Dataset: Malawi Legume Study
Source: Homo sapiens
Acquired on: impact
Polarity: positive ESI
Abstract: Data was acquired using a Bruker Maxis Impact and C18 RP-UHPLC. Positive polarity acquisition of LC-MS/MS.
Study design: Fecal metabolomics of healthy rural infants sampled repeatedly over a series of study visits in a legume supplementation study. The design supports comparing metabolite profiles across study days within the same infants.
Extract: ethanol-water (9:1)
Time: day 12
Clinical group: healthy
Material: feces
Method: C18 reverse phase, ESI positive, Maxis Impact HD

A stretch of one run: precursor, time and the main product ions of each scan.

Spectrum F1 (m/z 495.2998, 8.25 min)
144.0741 9
162.9063 6
184.0762 6
184.8859 10
242.8141 7
242.8637 10
244.8154 7
275.0251 6
302.8619 5
346.7923 8
368.2690 6
390.9958 7
391.7258 5
393.0728 7
395.3742 7
428.9685 6
436.7926 7
452.1982 6
453.3174 7
458.9375 5
459.5006 4
475.3078 5
493.4074 8
493.5389 9
495.2946 100

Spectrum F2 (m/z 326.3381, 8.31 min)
90.9798 13
133.9717 4
140.9725 3
164.0712 4
184.9084 5
211.1269 5
235.8963 6
251.9086 4
257.7908 3
261.8962 10
262.8735 6
263.8915 5
279.9052 8
279.9376 4
280.9054 5
283.8772 4
284.2940 9
286.9693 3
326.3403 100

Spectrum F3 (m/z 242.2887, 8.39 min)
153.1380 12
160.0883 6
178.9617 8
227.1090 7
242.2864 100

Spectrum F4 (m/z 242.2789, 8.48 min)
85.1023 62
184.8853 100
189.0928 44
197.9891 49
235.9448 60

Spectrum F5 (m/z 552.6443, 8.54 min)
80.9458 5
184.0206 4
191.9016 2
208.1067 3
251.2541 3
269.1491 2
281.3127 3
282.2727 4
289.0938 3
296.2699 3
298.3475 3
299.3314 3
362.9167 4
401.7688 3
448.7302 2
480.7794 3
513.0196 2
518.6884 3
535.5222 3
549.6719 3
550.5183 4
550.6288 100
550.6941 5
550.7696 3
550.8745 3
551.0398 5
551.0856 3
552.6370 3

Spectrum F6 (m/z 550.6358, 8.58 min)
90.9720 2
158.9644 2
175.1357 2
188.9322 3
190.9013 2
233.1779 2
243.0833 2
261.1445 3
281.2883 2
283.2782 2
292.9626 2
298.3438 8
299.3593 4
326.8058 3
383.2740 2
412.7097 3
438.8617 3
450.7903 3
468.7155 4
481.2123 2
492.0817 3
493.2502 2
498.5697 3
520.4135 2
547.3444 2
547.4400 3
548.8879 3
550.6281 100

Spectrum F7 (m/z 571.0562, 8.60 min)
80.9461 9
85.0316 10
155.0652 9
186.1260 11
186.8861 8
200.9550 34
233.9154 12
282.2780 15
292.1852 8
300.2917 28
302.8271 10
311.2961 8
312.3281 18
334.0828 9
335.1797 10
339.2963 12
390.9760 12
401.7038 9
436.7949 10
444.9771 11
483.3328 9
495.3308 9
518.8173 9
567.6057 10
568.4672 11
568.5161 10
568.5671 100
571.0518 83

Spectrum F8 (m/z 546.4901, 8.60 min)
107.9550 36
140.9732 27
185.8896 29
197.1278 44
233.1557 27
240.8857 31
262.1799 30
262.8787 27
276.9448 30
284.8311 100
298.0815 47
298.3413 47
320.8779 36
330.8401 30
340.0382 36
342.7844 70
350.2067 30
354.7708 27
389.8531 40
430.8421 33
484.4332 36
485.0172 34
491.2975 41
500.8801 30
501.4183 29
536.3092 29
543.5521 41
546.4921 57

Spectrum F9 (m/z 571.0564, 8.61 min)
83.0828 7
135.0062 9
162.8696 11
162.9954 7
184.8888 9
200.1446 7
205.1143 7
258.1656 9
278.2432 7
282.2791 11
283.2571 8
283.2869 9
284.8141 13
300.2986 9
301.2922 8
312.3279 12
328.3375 8
352.8206 9
402.2414 11
405.0086 7
410.2728 10
416.7967 9
523.9874 8
534.4628 9
568.5060 17
568.5704 75
569.4402 14
571.0516 100

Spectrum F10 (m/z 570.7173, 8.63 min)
90.9744 6
115.0744 3
126.0288 4
184.8874 4
233.1711 3
240.2720 4
270.9992 4
280.7046 3
283.2775 4
284.2908 3
284.8153 4
285.2842 4
300.2881 5
301.2868 4
311.2942 5
327.1953 4
346.7492 4
438.7602 4
451.1901 4
468.2334 4
502.1178 4
541.0424 4
550.5022 6
567.5343 4
567.5654 4
568.5171 5
568.5601 27
570.7236 100

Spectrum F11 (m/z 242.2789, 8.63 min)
85.1007 83
175.9616 44
184.8872 56
185.0991 100
203.0795 54

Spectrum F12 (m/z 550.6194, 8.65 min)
81.0316 50
95.0864 45
117.0906 76
132.9854 36
146.1078 38
149.1316 55
182.8903 28
184.8921 68
237.2195 29
255.2293 41
268.2957 67
271.0538 35
276.0567 32
279.2766 40
285.8376 38
296.2961 28
298.3461 100
309.2560 36
321.2330 28
387.8969 36
388.8022 35
407.3182 28
414.7797 33
493.9981 29
498.0073 33
504.6586 29
511.2641 32
548.6323 38

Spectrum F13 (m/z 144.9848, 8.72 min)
103.9527 3
104.0465 3
116.9515 3
121.9653 100
122.9660 2
123.9629 2
126.9700 2
131.9603 12
144.9836 27

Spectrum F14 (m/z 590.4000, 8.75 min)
82.9389 8
208.2046 9
239.1009 6
248.1543 9
252.2344 7
252.8745 8
263.8719 6
264.2685 52
282.2817 9
282.7561 6
309.3292 7
310.2663 8
310.3160 7
327.3415 8
336.7325 7
382.6654 6
509.2811 6
571.3782 8
576.3818 8
576.5547 8
579.7144 7
585.5301 6
587.4191 6
587.5494 100
588.2474 6
588.3904 7
588.5463 64
590.4041 64

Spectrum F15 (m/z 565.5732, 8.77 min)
106.0743 11
106.9638 11
185.8859 14
190.9077 11
214.8670 14
224.2049 15
246.9227 11
281.2936 51
282.2830 100
283.2837 26
284.2691 14
284.2910 14
284.8145 14
299.3085 24
300.2922 19
309.3227 56
310.3135 96
311.3196 51
312.3246 16
327.3321 21
352.8074 27
430.9111 17
450.0996 16
523.1107 14
531.0803 12
548.3771 12
563.3498 19
563.3760 20

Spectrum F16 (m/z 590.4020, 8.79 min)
81.0326 3
111.0451 3
140.0716 3
175.1310 3
184.8940 5
186.1257 4
206.1378 3
226.9525 4
235.9642 3
236.2379 5
243.1555 3
244.1632 4
257.0967 2
264.2679 30
284.8190 6
309.3330 3
310.3073 6
315.1823 3
327.3372 10
409.7657 2
544.9199 4
546.6746 3
576.5793 13
578.8734 4
586.4525 3
587.5509 100
588.5516 54
590.3979 61

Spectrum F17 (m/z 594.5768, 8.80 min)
175.1366 10
184.8922 15
226.9528 9
234.1842 7
236.2364 25
252.2645 11
253.2604 9
253.8765 7
258.8905 7
264.2686 100
265.2719 25
266.2633 8
282.2570 9
282.2847 25
284.8166 12
309.3250 21
310.3125 47
312.3253 11
313.2409 7
362.9409 8
558.5590 14
576.4827 7
576.5742 43
577.5778 31
578.5827 12
591.0715 29
591.4044 24
591.7332 11

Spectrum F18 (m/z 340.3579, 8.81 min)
80.9517 11
162.9070 13
173.0721 9
184.8926 7
228.2327 7
282.8202 6
302.8249 5
303.2970 6
325.2516 6
338.3465 20
340.3570 100

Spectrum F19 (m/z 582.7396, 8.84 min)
80.9493 39
81.0312 68
83.0339 39
101.0949 65
106.9661 34
132.9875 45
228.7876 45
233.1705 35
240.8504 42
244.1698 74
246.0819 39
247.8275 41
248.2495 39
249.2240 43
277.1201 35
281.0078 35
282.2834 100
284.2836 35
293.2041 36
299.3006 65
302.2992 39
302.6903 43
313.1370 49
400.8963 38
413.2352 43
447.2870 58
559.8836 42
579.6658 97

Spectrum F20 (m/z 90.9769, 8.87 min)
88.0031 63
89.0020 100

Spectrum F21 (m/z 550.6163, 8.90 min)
101.0701 26
117.0887 36
140.1550 29
182.8949 23
203.1221 32
208.9124 29
210.0358 25
213.0088 27
282.2763 62
284.8209 31
296.3266 47
298.3504 100
299.3110 22
299.3527 22
303.8237 21
368.9766 40
384.7354 22
385.1124 26
385.2727 40
406.8628 25
465.1297 32
466.6775 22
473.3265 24
488.7054 25
533.5043 23
547.3846 33
547.5186 26
548.5195 29

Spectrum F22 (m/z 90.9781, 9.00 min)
78.9978 71
89.0059 100

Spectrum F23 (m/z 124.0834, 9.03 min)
83.0602 1
107.0613 1
124.0866 100

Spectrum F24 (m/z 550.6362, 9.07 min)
90.9663 12
109.0642 14
158.9452 10
184.8918 20
205.0264 16
216.9192 18
226.9471 12
245.0445 11
276.8776 16
281.1099 11
283.2889 12
298.3503 100
299.2941 12
299.3506 29
300.3558 11
300.8075 14
336.9841 11
337.1031 10
338.8020 18
353.7972 14
380.2368 14
396.0963 10
402.1900 11
464.7306 13
528.9871 18
536.9610 13
546.2995 12
547.0616 11

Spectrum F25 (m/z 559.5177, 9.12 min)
80.9493 12
90.9752 6
153.1656 6
158.9637 6
184.8828 12
185.8894 6
190.9324 8
216.9196 6
218.9355 9
226.9492 38
237.1183 8
240.9888 7
283.2815 5
285.8154 8
352.7979 9
363.8794 5
393.0107 6
399.2430 7
407.1958 5
408.8248 6
422.8786 5
505.6863 9
514.9952 9
519.1105 6
525.4300 7
556.3643 9
557.5028 6
559.5197 100

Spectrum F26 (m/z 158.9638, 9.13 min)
76.9195 5
90.9756 100
135.9678 9
147.9772 9
158.9625 6

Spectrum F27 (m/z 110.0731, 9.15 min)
88.0046 13
97.0095 100
106.0139 43
110.0704 91

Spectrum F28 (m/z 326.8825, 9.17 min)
83.0813 6
90.9769 84
107.0496 5
108.9890 6
135.0001 5
141.0658 6
142.9371 10
158.9646 100
159.9701 11
170.0316 5
184.8851 5
190.8972 10
190.9364 8
192.8713 6
217.9035 6
218.0413 7
220.8653 5
229.8526 8
252.0414 6
256.8844 6
257.1031 5
261.8945 16
263.8914 5
276.8749 4
279.9131 6
307.0560 6
308.2473 5

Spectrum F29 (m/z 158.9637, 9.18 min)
90.9763 100
91.9793 6
114.9481 6

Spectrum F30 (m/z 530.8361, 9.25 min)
90.9766 27
120.9927 14
126.1063 8
158.9616 32
159.9729 8
168.0176 8
175.0310 9
184.8897 7
190.0186 11
190.8876 7
190.9099 12
195.0670 9
201.0590 10
208.9068 9
211.0276 7
212.9685 9
226.9087 11
226.9504 100
233.1007 8
235.9112 7
243.9494 8
258.9538 8
293.1261 8
298.8611 7
415.7944 9
482.8976 9
511.0099 8
528.3436 9
